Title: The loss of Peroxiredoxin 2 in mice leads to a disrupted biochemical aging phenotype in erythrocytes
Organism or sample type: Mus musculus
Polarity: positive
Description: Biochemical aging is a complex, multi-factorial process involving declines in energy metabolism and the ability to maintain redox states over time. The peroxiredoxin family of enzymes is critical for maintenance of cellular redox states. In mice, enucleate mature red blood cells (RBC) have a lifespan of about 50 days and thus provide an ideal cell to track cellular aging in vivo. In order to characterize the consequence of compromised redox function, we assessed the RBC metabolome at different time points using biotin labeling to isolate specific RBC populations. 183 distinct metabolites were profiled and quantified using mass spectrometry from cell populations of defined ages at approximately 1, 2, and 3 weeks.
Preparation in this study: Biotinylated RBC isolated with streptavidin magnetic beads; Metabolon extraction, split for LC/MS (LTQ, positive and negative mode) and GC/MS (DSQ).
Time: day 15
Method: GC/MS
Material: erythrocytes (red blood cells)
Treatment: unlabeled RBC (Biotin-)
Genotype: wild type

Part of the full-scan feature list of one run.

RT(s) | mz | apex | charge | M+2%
181 | 96.9 | 6.0e5 | - | -
182 | 113.4 | 3.2e6 | - | -
182 | 174.5 | 5.4e5 | - | -
183 | 221.1 | 6.3e7 | 1 | 11
183 | 220.0 | 5.5e6 | - | -
183 | 205.1 | 4.6e6 | - | -
183 | 207.1 | 1.3e6 | 1 | -
183 | 206.1 | 1.2e6 | - | -
183 | 218.7 | 1.0e6 | - | -
183 | 95.1 | 8.2e5 | - | -
183 | 204.1 | 4.7e5 | - | -
183 | 217.6 | 3.9e5 | - | -
183 | 219.7 | 2.0e6 | - | -
183 | 71.0 | 1.9e6 | - | -
184 | 187.1 | 1.1e6 | - | -
185 | 72.0 | 5.8e6 | - | -
185 | 146.4 | 3.5e5 | - | -
185 | 186.7 | 3.5e5 | - | -
187 | 130.2 | 4.0e6 | - | -
187 | 71.7 | 1.8e6 | - | -
187 | 144.2 | 1.4e6 | - | -
187 | 129.2 | 4.2e5 | - | -
188 | 151.1 | 1.2e6 | 1 | -
188 | 244.1 | 4.6e5 | 1 | -
189 | 58.1 | 1.4e6 | - | -
190 | 146.1 | 6.2e5 | - | -
191 | 147.1 | 7.7e6 | 1 | 9
191 | 153.0 | 4.1e6 | 1 | -
191 | 155.0 | 1.5e6 | 1 | 7
191 | 66.1 | 1.1e6 | - | -
191 | 131.1 | 7.7e5 | - | -
191 | 181.1 | 7.6e5 | 1 | 29
191 | 152.1 | 4.8e5 | - | -
191 | 93.0 | 3.7e5 | 1 | 30
191 | 117.1 | 3.7e5 | 1 | -
191 | 74.1 | 4.2e6 | - | -
191 | 89.1 | 1.1e6 | 1 | -
192 | 116.1 | 8.3e5 | - | -
195 | 72.3 | 1.4e6 | - | -
197 | 151.0 | 5.7e5 | 1 | 25
198 | 56.1 | 9.8e5 | - | -
198 | 144.1 | 6.5e5 | 1 | -
198 | 69.1 | 6.3e5 | - | -
198 | 89.0 | 1.5e6 | 1 | 5
198 | 204.2 | 6.5e5 | 1 | 15
198 | 59.1 | 4.8e5 | - | -
202 | 146.4 | 9.5e5 | - | -
202 | 147.1 | 1.0e7 | 1 | 7
202 | 203.2 | 1.1e6 | 1 | 9
202 | 66.0 | 1.1e6 | - | -
202 | 114.1 | 6.0e5 | - | -
202 | 131.1 | 5.3e5 | - | -
203 | 170.2 | 5.0e5 | 1 | 7
203 | 120.0 | 3.9e5 | - | -
203 | 58.1 | 1.1e7 | - | -
203 | 101.1 | 7.5e6 | - | -
203 | 86.1 | 4.4e6 | 1 | -
203 | 56.1 | 9.2e5 | - | -
204 | 85.2 | 4.2e5 | - | -
204 | 72.0 | 2.8e6 | - | -
204 | 68.1 | 9.3e5 | - | -
204 | 131.1 | 5.2e5 | - | -
205 | 73.0 | 2.8e7 | 1 | 23
205 | 70.0 | 2.1e7 | 1 | -
205 | 144.1 | 1.3e7 | 1 | 4
205 | 159.1 | 7.8e6 | 1 | 5
205 | 116.0 | 4.9e6 | 1 | 4
205 | 102.1 | 4.6e6 | 1 | 5
205 | 69.1 | 3.3e6 | - | -
205 | 158.2 | 2.3e6 | - | -
205 | 59.1 | 1.9e6 | - | -
205 | 100.1 | 1.1e6 | - | -
205 | 143.1 | 9.5e5 | - | -
205 | 142.1 | 7.0e5 | - | -
205 | 157.6 | 6.3e5 | - | -
205 | 55.1 | 5.7e5 | - | -
205 | 115.0 | 5.2e5 | - | -
205 | 61.1 | 4.8e5 | - | -
205 | 60.1 | 4.6e5 | - | -
205 | 57.1 | 4.5e5 | - | -
205 | 64.6 | 3.9e5 | - | -
205 | 54.1 | 3.7e5 | - | -
206 | 129.2 | 4.1e5 | - | -
207 | 130.1 | 4.3e6 | 1 | 4
207 | 158.2 | 7.8e5 | - | -
210 | 174.1 | 2.1e7 | 1 | 8
210 | 100.0 | 1.5e7 | 1 | 6
210 | 73.0 | 1.5e7 | 1 | -
210 | 86.1 | 3.2e6 | - | -
210 | 130.1 | 1.8e6 | - | -
210 | 189.2 | 1.1e6 | 1 | -
210 | 173.3 | 9.8e5 | - | -
210 | 117.1 | 9.4e5 | - | -
210 | 58.1 | 8.2e5 | - | -
210 | 98.9 | 7.0e5 | - | -
210 | 131.1 | 6.4e5 | - | -
210 | 171.7 | 5.1e5 | - | -
210 | 114.1 | 5.0e5 | - | -
210 | 115.1 | 4.2e5 | - | -
210 | 129.2 | 3.6e5 | - | -
